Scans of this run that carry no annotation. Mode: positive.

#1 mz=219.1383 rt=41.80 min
<m_z>68.9980 71.0136 81.0707 93.0705 95.0498 95.0862 105.0705 107.0861 119.0860 121.1015 131.0858 133.1015 135.1172 145.1014 147.1171 149.0965 149.1328 159.1171 161.1329 172.0887 173.0966 173.1328 174.1361 183.1170 191.1433 201.1277 201.1642 219.1383</m_z>
<i>35 23 40 26 26 56 25 23 214 29 132 31 28 71 60 35 134 75 19 25 54 448 44 32 122 173 28 1000</i>

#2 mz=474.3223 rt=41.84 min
<m_z>69.0707 81.0707 83.0863 95.0862 107.0861 119.0860 131.0860 135.1171 149.1328 161.1329 173.0965 173.1328 201.1277 202.1310 227.1438 241.0820 245.1539 251.1426 255.1384 269.1539 272.2010 339.2313 379.2636 393.2801 395.2961 397.2747 421.2745 439.2854</m_z>
<i>1000 234 451 190 186 269 136 244 371 118 131 495 513 137 148 145 288 146 308 219 136 286 210 198 138 371 261 212</i>

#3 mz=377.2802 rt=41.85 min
<m_z>74.0972 93.0704 107.0860 123.0445 135.1171 136.1203 141.0547 149.1326 155.0705 168.1021 182.0814 183.0850 198.1127 199.1164 200.0920 201.0953 224.1285 234.1490 272.2013 273.1852 282.1855 300.1959 301.1993 305.2111 314.2114 315.2151 332.2217 333.2253</m_z>
<i>34 32 28 35 1000 113 34 46 63 68 328 23 339 30 618 54 22 28 30 40 42 173 34 33 374 80 708 125</i>

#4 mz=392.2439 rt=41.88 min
<m_z>123.0444 135.1170 140.0708 141.0548 147.1170 149.0235 149.1327 152.0708 157.0862 168.0657 173.1326 175.1120 186.0763 187.0604 201.1276 216.1234 223.0717 224.0921 225.0759 242.1025 243.0866 243.1053 272.2011 273.1851 300.1960 301.1800 318.2064 392.2437</m_z>
<i>106 310 553 121 136 184 219 224 198 507 111 130 493 114 111 92 105 121 417 1000 413 80 225 251 338 84 516 492</i>

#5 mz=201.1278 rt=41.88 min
<m_z>119.0859 128.1437 131.0858 145.1013 155.0857 157.1013 158.1094 159.0807 168.0936 172.0885 173.0964 173.1327 174.0997 174.1360 183.1171 186.1041 201.1276</m_z>
<i>228 178 181 162 37 31 29 26 27 419 1000 369 74 27 41 47 998</i>

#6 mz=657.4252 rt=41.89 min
<m_z>135.1170 149.1326 173.1326 183.0656 193.0499 201.1274 219.1384 326.2094 327.2126 332.2217 333.2251 354.2039 355.2075 502.1215 562.1420 580.1547</m_z>
<i>49 28 23 42 31 30 28 172 25 25 21 1000 171 26 36 20</i>

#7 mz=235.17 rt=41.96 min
<m_z>57.0708 69.0707 81.0706 85.0291 86.0243 93.0704 95.0862 101.0602 107.0860 133.1013 135.1170 149.1327 159.1170 161.0963 161.1326 171.1171 173.1327 175.1119 177.1276 179.1068 180.1102 189.1275 189.1640 201.1275 217.1590 218.1541 219.1382 235.1694</m_z>
<i>22 12 11 14 13 17 14 23 20 13 200 43 105 10 16 10 106 14 126 141 12 17 14 23 10 33 37 1000</i>

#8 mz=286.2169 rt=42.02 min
<m_z>63.0005 69.0707 72.0816 81.0706 91.0548 95.0862 98.9847 105.0704 109.1017 111.1173 117.0703 119.0860 124.0760 126.0916 128.1074 135.1170 149.1328 154.1229 159.1170 160.1205 161.1327 163.1482 177.1274 206.1543 213.1277 216.1385 269.1903 286.2167</m_z>
<i>16 68 45 23 23 21 18 22 16 73 18 15 122 18 18 29 16 15 286 22 163 15 15 23 47 17 32 1000</i>

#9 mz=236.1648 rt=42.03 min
<m_z>57.0708 79.0549 81.0706 85.0291 86.0243 93.0705 95.0861 101.0603 107.0860 109.1017 119.0860 133.1015 135.1170 136.1203 149.1327 159.0654 159.1170 161.1326 173.1327 174.1359 177.1276 178.1308 179.1068 180.1102 189.1640 201.1275 218.1541 219.1384</m_z>
<i>81 64 74 91 96 88 71 51 90 54 47 65 1000 69 267 46 506 50 487 54 573 47 364 76 50 105 130 158</i>

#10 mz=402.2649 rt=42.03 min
<m_z>69.0707 85.0655 107.0860 124.0761 126.0917 130.0654 135.1171 136.0759 147.1170 149.1328 150.0915 150.1361 152.0708 166.0865 168.0658 173.1325 177.1277 186.0763 198.1280 201.1277 208.1335 272.2011 282.1855 290.1180 291.1494 300.1960 318.2066 347.1391</m_z>
<i>187 552 71 83 132 871 541 104 197 619 183 105 117 74 270 73 141 99 1000 122 199 326 139 98 69 248 241 183</i>

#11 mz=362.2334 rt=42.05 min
<m_z>73.0291 81.0705 93.0704 95.0861 119.0858 124.0759 127.0756 128.0789 135.1170 142.0862 149.1326 150.1360 169.0860 173.1326 174.1359 177.1275 184.0970 186.0763 186.1126 187.1161 197.0811 201.1275 202.1307 212.0918 318.2065 322.1783 327.1953 344.2218</m_z>
<i>49 59 63 36 74 87 1000 51 164 53 619 55 73 113 42 85 36 52 781 53 58 147 46 46 58 52 37 52</i>

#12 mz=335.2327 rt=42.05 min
<m_z>67.0550 72.0816 79.0549 81.0706 93.0705 95.0862 107.0860 116.0710 126.0189 130.0654 135.1170 136.1203 137.1236 142.0865 147.1170 149.1327 150.1360 159.1170 166.0501 177.1276 178.1309 184.0970 186.0763 201.1276 207.0994 229.1226 300.1960 318.2064</m_z>
<i>55 96 61 91 114 59 98 52 82 54 1000 293 67 55 78 560 72 153 78 661 81 184 171 89 126 78 170 169</i>

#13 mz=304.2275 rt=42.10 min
<m_z>55.0552 69.0707 72.0816 79.0550 83.0863 93.0705 107.0861 109.1017 111.0809 124.0760 126.0917 129.0912 135.1171 136.1205 149.1327 154.0864 154.1228 159.1171 161.1327 170.1178 172.0971 177.1277 206.1543 213.1278 269.1900 286.2169 287.2202 304.2274</m_z>
<i>92 131 38 54 466 87 75 210 208 195 38 38 932 55 114 102 34 352 233 548 302 348 61 75 58 1000 156 239</i>

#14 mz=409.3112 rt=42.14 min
<m_z>69.0707 81.0706 83.0862 95.0861 107.0860 109.1017 135.1170 145.1013 149.1327 157.0862 157.1014 159.1171 183.1170 197.1329 216.1231 227.1436 239.1431 247.1482 249.1637 265.1588 267.1747 323.1281 349.2523 363.3047 373.2893 391.2999 392.3028 409.3110</m_z>
<i>1000 375 460 302 203 217 204 163 320 167 242 155 224 161 155 164 220 275 234 468 272 181 202 198 169 604 187 380</i>

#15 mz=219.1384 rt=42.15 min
<m_z>68.9979 71.0135 81.0706 95.0497 95.0862 105.0704 107.0860 119.0859 121.1015 131.0858 133.1014 135.1171 141.0006 145.1014 147.1171 149.0964 149.1327 159.0808 159.1171 172.0885 173.0965 173.1328 174.1361 183.1172 191.1432 201.1277 202.1307 219.1382</m_z>
<i>33 22 37 38 51 24 22 293 37 159 44 22 25 71 40 35 135 25 78 27 75 503 56 30 118 193 21 1000</i>

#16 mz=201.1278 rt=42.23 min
<m_z>95.0862 119.0860 128.1437 131.0858 145.1014 155.0858 157.1015 158.0729 158.1094 159.0808 159.1173 168.0936 172.0885 173.0965 173.1328 174.0997 174.1362 183.1172 186.1043 201.1277</m_z>
<i>19 276 239 213 183 32 21 29 39 22 26 34 414 963 430 68 35 46 53 1000</i>

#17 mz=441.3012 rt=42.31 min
<m_z>57.0708 69.0707 81.0706 83.0862 93.0704 95.0862 107.0860 109.0653 109.1016 119.0859 121.1015 123.1173 135.1170 142.0867 149.1327 159.1171 161.1328 163.1484 173.1326 177.1278 201.1277 225.1278 240.1596 248.0920 281.1538 405.2795 423.2909 441.3021</m_z>
<i>184 1000 463 513 218 430 350 178 247 417 294 230 736 212 585 174 212 228 358 255 357 303 419 289 216 278 285 194</i>

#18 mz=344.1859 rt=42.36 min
<m_z>81.0707 93.0705 95.0861 101.0239 105.0340 105.0705 119.0859 120.0892 131.0858 135.1171 136.0758 145.1014 149.1327 158.1097 163.0756 164.0789 166.0866 168.0658 172.0885 173.0964 173.1328 174.1360 177.1276 183.1170 201.1277 202.1310 282.1855 300.1961</m_z>
<i>37 31 25 35 207 29 610 31 277 290 26 89 105 26 309 70 86 177 62 202 1000 82 37 38 612 63 144 182</i>

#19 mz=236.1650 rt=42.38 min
<m_z>69.0707 81.0706 85.0292 86.0244 93.0705 95.0862 101.0603 107.0861 109.1016 119.0859 121.1015 133.1015 135.1171 136.1204 145.1013 147.1170 149.1327 159.1171 161.1326 173.1328 175.1485 177.1277 177.1639 179.1069 179.1433 201.1278 218.1541 219.1381</m_z>
<i>56 99 94 123 112 94 106 119 102 74 95 52 1000 60 62 60 301 501 115 491 64 594 53 117 56 102 142 150</i>

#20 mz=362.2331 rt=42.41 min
<m_z>81.0706 93.0705 105.0340 107.0860 119.0859 124.0758 127.0756 135.1170 136.1202 144.1021 149.1327 163.0755 164.0789 173.1328 177.1275 186.0762 186.1127 196.0973 197.0811 201.1276 202.1309 212.0919 228.1230 230.1026 318.2067 322.1779 344.2218 362.2333</m_z>
<i>108 151 88 110 146 93 876 1000 101 543 694 201 164 266 104 91 710 80 163 387 118 201 93 320 162 139 105 99</i>

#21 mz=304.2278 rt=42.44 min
<m_z>55.0552 69.0707 79.0550 81.0706 83.0863 93.0705 107.0860 109.1017 111.0809 111.1173 124.0761 129.0913 135.1171 136.1204 149.1327 154.0500 154.0864 159.1171 161.1327 170.1178 172.0971 177.1277 178.1310 206.1543 213.1278 286.2168 287.2202 304.2274</m_z>
<i>45 141 47 45 386 96 76 209 262 59 203 42 936 65 135 37 128 357 261 541 292 352 35 60 67 1000 146 265</i>

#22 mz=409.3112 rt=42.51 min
<m_z>69.0707 81.0706 83.0863 95.0862 107.0861 109.1016 119.0859 135.1170 149.1327 157.0862 157.1011 183.1169 197.1326 209.1321 216.1233 223.1485 239.1433 247.1484 249.1639 265.1589 267.1747 283.1697 321.2219 323.1283 335.1286 363.3040 391.3000 409.3111</m_z>
<i>1000 299 437 351 183 240 136 219 278 146 137 192 139 152 143 134 182 270 167 350 303 134 170 240 148 163 638 357</i>

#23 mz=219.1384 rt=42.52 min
<m_z>81.0706 89.0604 95.0498 95.0862 105.0704 107.0861 109.1017 112.1205 119.0860 121.1016 131.0858 133.1015 137.0963 141.0005 145.1014 149.1327 158.1095 159.0807 159.1172 172.0884 173.0965 173.1328 174.1360 183.1172 191.1432 201.1277 201.1643 219.1383</m_z>
<i>67 47 107 113 59 56 66 44 763 51 375 51 147 65 176 128 52 59 138 80 208 1000 99 49 83 361 67 828</i>

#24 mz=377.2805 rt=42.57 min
<m_z>67.0551 69.0707 74.0972 81.0706 93.0704 95.0862 107.0860 135.1171 136.1204 141.0911 142.0865 142.0945 149.1327 150.1361 155.0703 157.1013 159.1171 168.1019 182.0815 198.1127 200.0920 200.1284 201.1325 300.1960 314.2114 315.2152 332.2219 333.2257</m_z>
<i>84 138 82 112 91 82 95 1000 93 806 77 134 388 77 70 69 95 70 322 299 563 484 77 156 323 75 624 131</i>

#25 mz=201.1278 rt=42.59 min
<m_z>81.0706 119.0859 128.1437 131.0858 145.1014 155.0858 157.1014 158.0728 158.1092 159.0806 159.1173 168.0937 172.0885 173.0964 173.1327 174.0997 174.1360 183.1171 186.1041 201.1276</m_z>
<i>21 308 280 229 184 33 34 25 45 29 26 36 422 967 469 69 34 43 57 1000</i>

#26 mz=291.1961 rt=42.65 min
<m_z>69.0707 71.0500 73.0656 81.0706 83.0863 93.0705 95.0862 99.0446 107.0860 109.1017 113.0602 117.0551 121.1016 135.1171 140.0343 141.0548 147.1168 149.1327 150.1360 151.1484 173.1327 177.1277 219.1385 273.1852 291.1954</m_z>
<i>23 64 27 80 22 44 83 134 50 24 23 73 26 152 20 302 22 1000 90 24 24 67 22 74 32</i>

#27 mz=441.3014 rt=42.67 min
<m_z>69.0707 81.0706 83.0862 93.0705 95.0861 99.0810 105.0704 107.0860 109.1017 119.0860 121.1016 133.1015 135.1171 137.0963 145.1014 147.1169 149.1326 155.1068 159.1171 161.1325 163.1482 173.1328 185.1328 201.1274 241.1953 283.1690 423.2899 441.3012</m_z>
<i>1000 693 466 344 561 503 256 532 810 436 508 298 826 267 327 485 493 527 508 899 286 505 240 298 247 249 406 313</i>

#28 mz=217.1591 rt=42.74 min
<m_z>59.0501 69.0707 71.0864 83.0863 89.0604 95.0862 105.0705 111.1173 112.1207 119.0859 129.0701 129.1277 131.0859 143.0857 145.1014 157.1015 159.1171 161.0964 171.1171 173.0811 173.1328 175.1122 188.0836 189.0918 189.1275 199.1122 199.1484 217.1590</m_z>
<i>34 536 36 38 84 35 41 462 36 58 36 41 44 69 191 196 70 131 112 36 72 112 71 63 59 74 54 1000</i>

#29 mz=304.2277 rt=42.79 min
<m_z>69.0707 79.0550 83.0863 93.0706 107.0860 109.1017 111.0810 111.1174 124.0761 129.0912 135.1171 136.1204 147.1171 149.1328 154.0501 154.0865 159.1171 161.1328 170.1178 171.1215 172.0607 172.0971 177.1277 206.1543 213.1279 286.2169 287.2202 304.2274</m_z>
<i>185 53 389 109 81 212 261 119 188 48 1000 72 47 140 107 159 371 259 578 44 256 253 386 83 93 979 166 274</i>

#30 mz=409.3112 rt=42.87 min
<m_z>69.0707 81.0707 83.0863 95.0862 107.0861 109.1017 157.1014 183.1172 197.1328 209.1329 211.1486 215.1437 227.1434 237.1643 239.1434 247.1486 249.1645 265.1592 267.1749 283.1697 285.1855 307.2059 321.2216 325.2165 363.3051 373.2897 391.3004 409.3111</m_z>
<i>1000 188 376 226 131 142 142 156 198 124 123 135 138 173 134 171 131 328 256 122 235 162 125 342 283 149 517 773</i>

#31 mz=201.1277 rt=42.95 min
<m_z>81.0706 119.0859 128.1437 131.0858 145.1013 155.0857 157.1016 158.0728 158.1093 159.0806 159.1173 168.0934 172.0885 173.0964 173.1327 174.0996 174.1361 183.1172 186.1041 201.1276</m_z>
<i>20 295 251 228 207 35 29 27 39 27 25 30 432 1000 424 74 37 53 48 968</i>

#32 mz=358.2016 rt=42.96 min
<m_z>57.0708 59.0613 61.0405 67.0551 69.0708 71.0864 81.0706 83.0863 91.0548 93.0705 95.0861 105.0705 107.0860 109.1018 114.0726 115.0396 119.0859 121.1017 131.0859 135.1170 145.1015 149.0235 149.1326 173.0967 173.1327 177.1275 201.1276 292.0298</m_z>
<i>86 51 120 99 96 92 91 136 1000 97 193 50 45 139 45 124 315 117 150 355 81 701 281 99 513 97 327 50</i>

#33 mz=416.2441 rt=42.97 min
<m_z>81.0705 89.0603 93.0705 107.0860 121.0652 121.1014 135.1170 139.0757 149.1326 150.0552 150.1358 151.0966 159.1169 166.0865 168.0656 173.1325 177.1276 201.1274 220.0971 222.1128 240.1232 248.0921 264.1232 266.1023 282.1334 282.1851 398.2338 416.2445</m_z>
<i>110 158 177 108 91 78 816 112 1000 177 110 144 161 187 97 83 381 90 116 116 91 482 223 299 137 115 143 111</i>

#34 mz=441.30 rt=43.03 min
<m_z>69.0707 81.0706 83.0863 95.0862 107.0861 109.1016 119.0860 121.1016 123.1172 131.0858 135.1171 137.1326 147.1172 149.1327 159.1170 161.1327 173.0965 173.1329 179.1435 191.1070 201.1276 225.1277 227.1433 245.1537 281.1538 405.2804 423.2903 441.2995</m_z>
<i>1000 491 706 680 518 502 717 318 294 413 458 355 322 583 283 748 325 895 432 518 568 288 296 293 283 327 333 369</i>

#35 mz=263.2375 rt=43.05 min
<m_z>57.0708 67.0551 69.0707 81.0706 83.0863 93.0705 95.0862 97.1018 105.0704 107.0860 109.1017 119.0859 121.1016 123.1172 133.1014 135.1170 137.1327 147.1170 149.1328 161.1327 163.1482 165.1641 173.1327 175.1484 201.1275 245.2267 246.2300 263.2373</m_z>
<i>116 323 141 637 136 229 716 122 126 182 538 229 286 332 387 265 104 302 277 251 161 111 103 177 133 966 145 1000</i>

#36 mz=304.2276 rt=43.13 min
<m_z>55.0552 69.0707 79.0549 83.0863 93.0705 95.0861 107.0860 109.1017 111.0809 111.1173 124.0760 129.0914 135.1171 136.1204 149.1327 154.0501 154.0864 159.1170 161.1327 170.1178 172.0605 172.0970 177.1276 206.1545 213.1278 286.2167 287.2202 304.2273</m_z>
<i>76 258 77 401 124 50 101 260 256 225 224 60 1000 79 155 183 219 342 263 620 131 250 374 85 61 981 121 276</i>

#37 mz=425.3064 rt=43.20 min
<m_z>69.0707 81.0707 83.0863 95.0862 107.0861 109.1018 135.1172 145.1013 149.1329 161.0964 173.0964 175.1120 177.1276 185.0965 187.1118 191.1070 203.1070 239.1434 250.1077 265.1592 281.1539 282.1619 283.1697 363.2684 389.2845 407.2954 408.2990 425.3058</m_z>
<i>837 250 350 180 208 135 149 147 379 277 425 135 145 591 116 189 159 455 294 325 171 180 644 204 337 1000 273 171</i>

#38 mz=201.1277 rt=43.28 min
<m_z>81.0706 119.0859 128.1436 131.0858 145.1013 155.0856 157.1013 158.0728 158.1093 159.0807 159.1173 168.0936 172.0884 173.0964 173.1327 174.0996 174.1360 183.1171 186.1041 201.1276</m_z>
<i>20 276 214 218 193 31 31 23 38 28 20 28 411 941 408 70 32 52 54 1000</i>

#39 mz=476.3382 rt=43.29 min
<m_z>57.0708 69.0707 81.0706 83.0863 93.0706 95.0862 105.0704 107.0498 107.0860 109.1017 119.0857 121.1015 125.1328 131.0859 135.1171 145.1015 147.1172 149.1327 161.0963 179.1069 180.1102 197.1327 201.1278 215.1431 233.1541 303.2323 304.2357 407.2956</m_z>
<i>119 1000 335 475 134 224 160 103 171 106 118 116 167 104 176 95 117 191 167 634 140 125 104 164 102 139 94 189</i>

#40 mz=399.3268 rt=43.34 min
<m_z>57.0708 69.0707 71.0864 81.0706 83.0863 93.0706 95.0862 97.1017 105.0704 107.0861 109.1017 119.0859 121.1016 123.1172 131.0859 133.1016 135.1171 147.0807 149.0963 149.1328 163.1483 173.1327 177.1277 177.1638 184.0738 199.0731 381.3154 399.3266</m_z>
<i>74 362 51 182 189 104 138 49 41 246 98 64 169 72 46 86 184 59 63 394 234 43 43 49 50 53 158 1000</i>

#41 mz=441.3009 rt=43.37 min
<m_z>57.0708 69.0707 81.0706 83.0863 93.0705 95.0862 107.0861 109.1017 119.0860 121.1017 135.1171 145.1016 149.1326 159.1171 161.1326 163.1484 173.0967 173.1329 180.0630 183.1172 191.1069 197.1330 201.1277 227.1434 248.0927 281.1542 423.2907 441.2998</m_z>
<i>146 1000 395 479 217 391 340 323 401 245 373 169 649 156 291 181 204 472 300 187 403 239 254 151 155 179 162 259</i>

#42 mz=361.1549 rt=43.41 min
<m_z>91.0548 105.0339 117.0702 119.0858 127.0756 129.0185 135.1170 144.0808 149.1326 157.0887 158.0971 163.0755 172.0996 173.0964 173.1076 173.1327 185.0922 201.1275 228.1231 244.1122 258.1278 260.1435 268.3000 270.1278 288.1386 305.1650 333.1592 361.1543</m_z>
<i>180 89 170 240 415 124 222 160 175 1000 141 314 143 105 232 415 137 609 159 244 160 139 163 155 416 634 201 350</i>

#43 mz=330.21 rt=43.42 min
<m_z>67.0551 70.0659 81.0706 91.0549 92.0582 93.0706 95.0862 98.9848 109.1017 119.0860 121.1016 135.1171 147.1169 149.0236 149.1328 152.0708 154.0865 166.0866 177.1277 180.0658 181.0690 198.0765 284.2012 294.1857 302.2120 312.1960 313.1995 330.2063</m_z>
<i>62 52 114 977 58 49 75 52 52 48 72 195 42 457 125 69 122 82 59 1000 63 204 59 54 41 222 41 511</i>

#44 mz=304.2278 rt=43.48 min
<m_z>55.0551 69.0707 79.0550 81.0705 83.0862 93.0705 107.0860 109.1016 111.0809 111.1173 124.0760 135.1170 136.1203 149.1326 154.0500 154.0864 157.1013 159.1170 161.1326 170.1177 172.0605 172.0970 175.1119 177.1275 213.1275 286.2167 287.2201 304.2273</m_z>
<i>78 254 65 76 290 102 79 212 223 245 205 1000 190 127 286 273 154 297 210 481 67 203 66 332 86 817 152 214</i>

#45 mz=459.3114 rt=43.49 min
<m_z>57.0708 67.0551 69.0707 71.0864 81.0706 83.0862 95.0861 107.0860 109.1017 119.0859 121.1016 123.1172 135.1171 147.1169 149.1325 161.0962 163.1331 173.0964 173.1327 175.1119 189.1276 201.1278 235.1481 253.1596 265.1586 283.1693 299.1645 407.2956</m_z>
<i>100 82 1000 86 184 385 171 120 95 97 129 94 151 65 176 72 42 108 114 64 74 148 61 60 66 88 41 96</i>

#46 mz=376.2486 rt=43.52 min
<m_z>69.0707 81.0706 93.0705 95.0861 107.0860 119.0859 121.1016 128.0709 135.1171 141.0913 149.1328 150.1410 151.0631 152.0709 168.0657 169.0737 185.1330 186.0764 200.1286 203.1435 254.1540 256.1335 262.1442 274.1442 283.1935 284.1977 301.2041 302.2091</m_z>
<i>84 83 89 89 101 67 80 107 1000 223 439 68 268 206 78 220 87 80 152 95 125 136 86 210 316 67 389 89</i>

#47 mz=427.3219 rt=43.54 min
<m_z>57.0708 69.0707 81.0706 83.0863 95.0861 107.0861 109.1016 121.1016 133.1014 135.1170 149.1327 155.0856 157.1014 161.1327 173.0965 175.1120 187.1119 191.1069 201.1277 249.1637 265.1584 267.1746 285.1851 324.3259 391.3000 399.3267 409.3112 427.3229</m_z>
<i>110 1000 184 499 222 156 151 143 100 194 194 347 399 103 227 267 113 201 107 102 101 439 226 98 162 222 248 153</i>

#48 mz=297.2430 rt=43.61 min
<m_z>57.0708 67.0550 69.0707 71.0863 79.0550 81.0706 83.0862 93.0705 95.0861 97.1018 107.0860 109.1017 121.1016 123.1172 135.1170 137.1326 139.1119 149.0235 149.1327 151.1484 169.1225 169.1589 183.1382 184.1414 233.2269 251.2372 261.2216 279.2323</m_z>
<i>48 136 113 69 51 283 71 79 298 44 76 166 134 94 84 37 133 119 51 34 40 175 1000 77 40 265 44 116</i>

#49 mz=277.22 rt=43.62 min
<m_z>81.0707 93.0706 105.0188 115.0395 121.1015 129.0186 133.0499 135.1171 139.0029 157.0499 158.0532 165.0914 185.0447 235.1698 277.2165</m_z>
<i>25 33 47 93 28 111 107 32 27 1000 73 45 22 62 72</i>

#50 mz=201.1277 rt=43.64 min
<m_z>81.0706 119.0860 128.1437 131.0858 145.1014 155.0859 157.1015 158.0729 158.1094 159.0808 159.1172 168.0937 172.0885 173.0965 173.1328 174.0997 174.1362 183.1171 186.1043 201.1277</m_z>
<i>21 283 258 227 192 34 31 23 48 31 21 33 396 957 468 69 36 45 42 1000</i>

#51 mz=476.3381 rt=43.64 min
<m_z>57.0708 69.0707 81.0706 83.0863 93.0705 95.0862 107.0860 109.1017 119.0860 121.1014 125.1329 133.1015 135.1170 145.1015 149.1329 173.0963 173.1330 213.1277 225.1273 229.1229 239.1437 253.1594 283.1697 337.2159 379.2994 389.2847 407.2954 441.3012</m_z>
<i>104 1000 204 373 88 174 125 114 92 81 88 88 89 80 93 82 98 89 80 98 91 88 120 88 84 112 277 132</i>

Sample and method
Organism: Aspergillus aculeatus
Acquired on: Q Exactive
Study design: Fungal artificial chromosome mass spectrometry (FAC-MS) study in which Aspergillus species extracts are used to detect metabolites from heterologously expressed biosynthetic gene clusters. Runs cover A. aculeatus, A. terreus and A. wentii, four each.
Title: FAC-MS A terreus
